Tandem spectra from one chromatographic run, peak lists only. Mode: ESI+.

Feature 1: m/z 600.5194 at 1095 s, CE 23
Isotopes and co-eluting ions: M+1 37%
strong (>30%): 202.078
medium (5-30%): 133.086 298.080 415.253 86.931 309.332 505.882

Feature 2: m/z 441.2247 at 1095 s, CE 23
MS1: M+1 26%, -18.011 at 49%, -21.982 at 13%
strong (>30%): 441.224
weak (<5%): 441.191 441.293

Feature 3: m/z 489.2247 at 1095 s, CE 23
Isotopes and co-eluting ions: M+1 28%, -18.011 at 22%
strong (>30%): 489.224
weak (<5%): 433.250 377.187

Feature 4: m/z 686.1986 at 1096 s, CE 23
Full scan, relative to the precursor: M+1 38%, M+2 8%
strong (>30%): 431.086 429.089 359.028
medium (5-30%): 357.068 430.091 355.071 361.026 356.071 686.201 221.084 360.031 341.019 239.095 228.967

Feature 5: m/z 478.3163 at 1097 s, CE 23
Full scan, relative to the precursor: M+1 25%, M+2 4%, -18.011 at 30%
strong (>30%): 77.711 358.558 67.083 114.251 86.406 88.938 67.500 76.121 76.612 302.512

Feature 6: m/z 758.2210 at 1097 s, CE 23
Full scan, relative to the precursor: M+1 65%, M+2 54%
strong (>30%): 299.061 429.089 503.107 359.028 355.070 415.036 281.051
medium (5-30%): 221.085 239.095 341.019 149.045 167.056 225.043 758.223

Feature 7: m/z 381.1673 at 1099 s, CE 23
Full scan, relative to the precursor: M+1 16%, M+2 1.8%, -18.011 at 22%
strong (>30%): 381.167
weak (<5%): 116.107

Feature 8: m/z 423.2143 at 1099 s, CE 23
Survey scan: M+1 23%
strong (>30%): 423.214
weak (<5%): 228.968 133.086 89.060 99.988 335.988 307.915

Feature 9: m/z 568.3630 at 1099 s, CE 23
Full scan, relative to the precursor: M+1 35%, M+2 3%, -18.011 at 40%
strong (>30%): 483.271
medium (5-30%): 202.089 206.096 215.069

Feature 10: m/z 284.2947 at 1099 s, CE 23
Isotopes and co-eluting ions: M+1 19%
strong (>30%): 284.294

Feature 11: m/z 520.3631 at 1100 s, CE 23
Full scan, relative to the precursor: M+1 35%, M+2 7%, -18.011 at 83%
strong (>30%): 103.015 305.854 161.974 476.664 469.139

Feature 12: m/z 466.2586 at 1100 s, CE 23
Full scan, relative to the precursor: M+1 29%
strong (>30%): 107.967 381.168 447.949 298.956 405.253 59.902 381.884 106.070 50.969 220.818 335.279

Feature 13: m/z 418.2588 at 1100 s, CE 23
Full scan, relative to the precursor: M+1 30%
strong (>30%): 228.969 418.260 128.084 369.376

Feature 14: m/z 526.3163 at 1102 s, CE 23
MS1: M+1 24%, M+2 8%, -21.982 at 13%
strong (>30%): 441.225
medium (5-30%): 107.967 327.202 442.229 133.086 275.308 247.957 88.909 285.984

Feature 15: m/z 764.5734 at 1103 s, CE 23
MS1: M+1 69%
strong (>30%): 102.128
medium (5-30%): 663.452 607.392 491.374
weak (<5%): 202.089 467.373 551.329

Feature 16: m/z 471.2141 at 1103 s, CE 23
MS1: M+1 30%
strong (>30%): 471.214
weak (<5%): 202.066 68.931 351.277 122.050 320.685

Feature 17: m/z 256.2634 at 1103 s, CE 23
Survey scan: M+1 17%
strong (>30%): 256.263

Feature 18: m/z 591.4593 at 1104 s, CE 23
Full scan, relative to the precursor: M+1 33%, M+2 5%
strong (>30%): 591.459
weak (<5%): 228.962

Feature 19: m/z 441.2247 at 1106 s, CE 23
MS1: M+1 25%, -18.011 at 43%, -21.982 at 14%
strong (>30%): 441.224
weak (<5%): 441.298

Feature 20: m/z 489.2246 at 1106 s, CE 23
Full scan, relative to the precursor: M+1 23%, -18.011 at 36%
strong (>30%): 489.224
weak (<5%): 433.250 377.187 228.969

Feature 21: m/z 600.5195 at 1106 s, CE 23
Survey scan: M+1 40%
strong (>30%): 202.089 309.353 67.999 325.873 215.001

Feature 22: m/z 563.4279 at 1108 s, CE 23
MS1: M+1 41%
strong (>30%): 563.428

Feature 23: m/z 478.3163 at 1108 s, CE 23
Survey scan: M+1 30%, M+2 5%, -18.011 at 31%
strong (>30%): 122.040 385.863 167.956 137.898 120.041 297.098 202.212

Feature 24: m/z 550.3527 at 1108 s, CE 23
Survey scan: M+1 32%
strong (>30%): 202.078
medium (5-30%): 214.156 492.470 257.055 126.934 422.871 437.500 479.161 234.814

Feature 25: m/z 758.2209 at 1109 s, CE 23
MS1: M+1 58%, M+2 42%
strong (>30%): 299.062 429.088 415.038 503.108 281.051 355.070 359.029 221.085
medium (5-30%): 202.078 239.095 341.019 758.226 295.103 149.045

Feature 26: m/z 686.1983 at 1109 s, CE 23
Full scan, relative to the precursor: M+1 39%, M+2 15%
strong (>30%): 431.087 429.089 430.089 202.078 355.070 357.068
medium (5-30%): 359.029 686.203 361.028 356.071 221.085 239.095 360.029 343.016

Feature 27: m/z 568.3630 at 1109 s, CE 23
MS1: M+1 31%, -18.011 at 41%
strong (>30%): 483.271 202.078
medium (5-30%): 228.969 111.933 478.367 101.994 180.878

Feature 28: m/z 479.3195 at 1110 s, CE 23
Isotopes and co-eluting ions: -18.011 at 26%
strong (>30%): 202.078
medium (5-30%): 393.942 472.289 114.030 61.044 82.000 180.986

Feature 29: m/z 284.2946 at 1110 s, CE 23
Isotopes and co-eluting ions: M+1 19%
strong (>30%): 284.295
weak (<5%): 202.078

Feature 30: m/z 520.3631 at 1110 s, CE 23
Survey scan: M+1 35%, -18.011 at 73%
strong (>30%): 202.078
medium (5-30%): 275.140 284.910 193.002 321.950 97.900 333.744 413.148

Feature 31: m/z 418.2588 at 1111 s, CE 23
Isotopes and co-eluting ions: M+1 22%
strong (>30%): 228.961 418.262 174.954 393.916

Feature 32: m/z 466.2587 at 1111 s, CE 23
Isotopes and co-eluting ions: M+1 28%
strong (>30%): 381.167 202.089 73.023 66.922 167.153 291.327 348.205 124.867

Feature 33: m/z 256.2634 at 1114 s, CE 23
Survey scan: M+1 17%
strong (>30%): 256.263

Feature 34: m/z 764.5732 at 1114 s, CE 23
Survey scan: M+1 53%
strong (>30%): 102.128
medium (5-30%): 663.452 607.390
weak (<5%): 202.089 491.374 85.101 467.369

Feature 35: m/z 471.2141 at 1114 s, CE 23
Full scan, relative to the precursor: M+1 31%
strong (>30%): 471.214
weak (<5%): 405.322 369.232 213.974 207.938

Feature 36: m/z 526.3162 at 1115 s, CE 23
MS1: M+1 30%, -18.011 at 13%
strong (>30%): 441.224
medium (5-30%): 107.967 442.229 228.962 133.086 228.098 94.899 228.974
weak (<5%): 190.913 505.424 515.182 56.011

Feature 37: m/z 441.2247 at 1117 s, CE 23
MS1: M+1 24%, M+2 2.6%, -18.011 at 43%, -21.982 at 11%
strong (>30%): 441.224
weak (<5%): 441.297

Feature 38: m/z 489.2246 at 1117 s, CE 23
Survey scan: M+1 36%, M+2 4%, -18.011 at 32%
strong (>30%): 489.224
weak (<5%): 377.187 433.249

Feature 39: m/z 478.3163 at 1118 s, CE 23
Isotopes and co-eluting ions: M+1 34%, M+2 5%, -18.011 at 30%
strong (>30%): 375.373 228.970 129.199 78.465 52.936 109.457 128.231 114.715 118.395

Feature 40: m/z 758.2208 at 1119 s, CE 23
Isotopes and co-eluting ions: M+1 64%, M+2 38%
strong (>30%): 299.062 429.089 503.107 355.070 281.051 415.037 359.029
medium (5-30%): 221.085 149.045 341.019 758.221 228.969 202.089 225.043

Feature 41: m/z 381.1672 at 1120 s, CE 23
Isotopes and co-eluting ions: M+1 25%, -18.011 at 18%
strong (>30%): 381.167
medium (5-30%): 381.297
weak (<5%): 381.354 380.352

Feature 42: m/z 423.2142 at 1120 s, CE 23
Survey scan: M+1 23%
strong (>30%): 423.214
weak (<5%): 89.060 228.967 363.790 376.976

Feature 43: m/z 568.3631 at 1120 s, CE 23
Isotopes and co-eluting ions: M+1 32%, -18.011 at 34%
strong (>30%): 483.270
medium (5-30%): 228.969 437.124 359.671 73.096 93.979 110.991 110.985 185.107

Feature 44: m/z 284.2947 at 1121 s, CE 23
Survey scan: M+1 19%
strong (>30%): 284.295

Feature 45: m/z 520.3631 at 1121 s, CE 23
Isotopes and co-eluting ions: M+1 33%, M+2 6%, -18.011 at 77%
strong (>30%): 228.968 426.382 411.919 146.872 293.278 143.113 305.885

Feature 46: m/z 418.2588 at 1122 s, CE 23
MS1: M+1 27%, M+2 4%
strong (>30%): 228.971 418.260 254.824 351.964 398.676

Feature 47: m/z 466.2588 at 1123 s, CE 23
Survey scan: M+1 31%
strong (>30%): 381.167 202.090 107.967 463.543 78.066 90.977 74.041

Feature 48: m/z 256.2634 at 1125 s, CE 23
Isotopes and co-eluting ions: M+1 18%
strong (>30%): 256.263

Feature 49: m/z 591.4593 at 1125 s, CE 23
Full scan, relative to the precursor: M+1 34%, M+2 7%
strong (>30%): 591.459
weak (<5%): 202.078

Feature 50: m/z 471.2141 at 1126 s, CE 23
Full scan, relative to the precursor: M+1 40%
strong (>30%): 471.214
medium (5-30%): 202.078
weak (<5%): 237.134 405.320 343.007 74.014 147.156 188.175 67.956 227.913 304.940

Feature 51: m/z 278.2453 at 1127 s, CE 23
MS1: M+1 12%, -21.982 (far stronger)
strong (>30%): 278.246
medium (5-30%): 52.953 63.942 97.955

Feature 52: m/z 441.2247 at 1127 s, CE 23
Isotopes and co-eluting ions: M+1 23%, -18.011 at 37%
strong (>30%): 441.224
weak (<5%): 228.966

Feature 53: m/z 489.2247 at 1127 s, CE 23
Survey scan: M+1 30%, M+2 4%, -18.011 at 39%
strong (>30%): 489.224
weak (<5%): 433.251 377.188 418.993 228.963 400.985

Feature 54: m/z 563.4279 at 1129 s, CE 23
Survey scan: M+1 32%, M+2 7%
strong (>30%): 563.428
weak (<5%): 397.331

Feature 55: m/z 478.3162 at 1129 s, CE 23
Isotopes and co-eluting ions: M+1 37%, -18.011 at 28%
strong (>30%): 228.966 337.929 118.992 195.843 252.197

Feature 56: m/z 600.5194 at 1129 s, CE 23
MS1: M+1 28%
strong (>30%): 133.086 527.069

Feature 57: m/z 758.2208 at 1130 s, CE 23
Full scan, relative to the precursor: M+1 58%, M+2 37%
strong (>30%): 299.062 429.088 503.108 355.070 415.037 281.051 359.028
medium (5-30%): 239.095 341.018 221.085 149.045 758.220 225.044 167.056

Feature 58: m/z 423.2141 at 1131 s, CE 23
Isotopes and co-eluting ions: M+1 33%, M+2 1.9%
strong (>30%): 423.214
weak (<5%): 89.060 202.066 228.967 133.086 185.798 73.910 217.006 91.914 371.681 375.090

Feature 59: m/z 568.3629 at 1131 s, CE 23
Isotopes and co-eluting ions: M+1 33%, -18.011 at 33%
strong (>30%): 483.270
medium (5-30%): 228.971 246.306 98.951

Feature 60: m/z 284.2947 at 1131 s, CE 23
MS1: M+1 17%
strong (>30%): 284.294

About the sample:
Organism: Homo sapiens
Mass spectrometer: Thermo Orbitrap Exploris 240
Treatment: HCMV infection (TB40/E-GFP)
Material: cultured fibroblast cells
Time: 48 hours post infection
Strain: HFF-hTERT fibroblasts
This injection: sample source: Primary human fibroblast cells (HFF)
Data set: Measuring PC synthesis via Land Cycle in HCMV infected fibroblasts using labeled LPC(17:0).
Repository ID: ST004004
